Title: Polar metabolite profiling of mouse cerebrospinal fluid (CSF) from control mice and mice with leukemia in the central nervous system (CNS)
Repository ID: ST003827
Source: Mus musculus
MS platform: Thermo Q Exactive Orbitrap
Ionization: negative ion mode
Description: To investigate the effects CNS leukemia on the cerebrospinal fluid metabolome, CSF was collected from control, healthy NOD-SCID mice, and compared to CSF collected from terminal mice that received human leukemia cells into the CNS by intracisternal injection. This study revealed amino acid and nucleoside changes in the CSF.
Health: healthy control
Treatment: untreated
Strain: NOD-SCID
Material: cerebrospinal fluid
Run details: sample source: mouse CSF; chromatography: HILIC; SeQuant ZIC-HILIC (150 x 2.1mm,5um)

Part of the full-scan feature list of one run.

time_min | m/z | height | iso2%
8.05 | 233.047 | 5.0e6 | -
8.05 | 359.044 | 1.7e6 | -
8.05 | 360.038 | 5.4e5 | -
8.05 | 339.036 | 5.2e5 | -
8.06 | 191.039 | 5.0e6 | -
8.06 | 204.051 | 4.0e6 | -
8.06 | 334.059 | 2.9e6 | -
8.06 | 189.052 | 2.2e6 | -
8.06 | 349.059 | 1.6e6 | -
8.06 | 278.057 | 1.6e6 | -
8.06 | 363.074 | 1.6e6 | -
8.06 | 125.024 | 1.4e6 | -
8.06 | 458.903 | 1.3e6 | -
8.06 | 229.036 | 1.2e6 | -
8.06 | 419.065 | 1.1e6 | -
8.06 | 251.997 | 9.9e5 | -
8.06 | 105.048 | 8.5e5 | -
8.06 | 177.041 | 8.3e5 | -
8.06 | 467.086 | 8.0e5 | -
8.06 | 396.970 | 7.8e5 | -
8.06 | 125.036 | 7.1e5 | -
8.06 | 393.049 | 7.0e5 | -
8.06 | 309.064 | 6.0e5 | -
8.06 | 246.030 | 5.9e5 | -
8.06 | 173.026 | 5.5e5 | -
8.06 | 392.065 | 5.4e5 | -
8.06 | 100.988 | 5.3e5 | -
8.06 | 225.041 | 5.0e5 | -
8.06 | 390.076 | 4.8e5 | -
8.06 | 447.060 | 4.8e5 | -
8.06 | 224.002 | 4.7e5 | -
8.08 | 324.066 | 1.6e6 | -
8.08 | 406.081 | 5.5e5 | -
8.09 | 351.074 | 3.6e6 | -
8.09 | 464.073 | 1.7e6 | -
8.09 | 327.048 | 1.7e6 | -
8.09 | 163.061 | 1.5e6 | -
8.09 | 377.054 | 1.5e6 | -
8.09 | 433.080 | 1.3e6 | -
8.09 | 386.042 | 1.2e6 | -
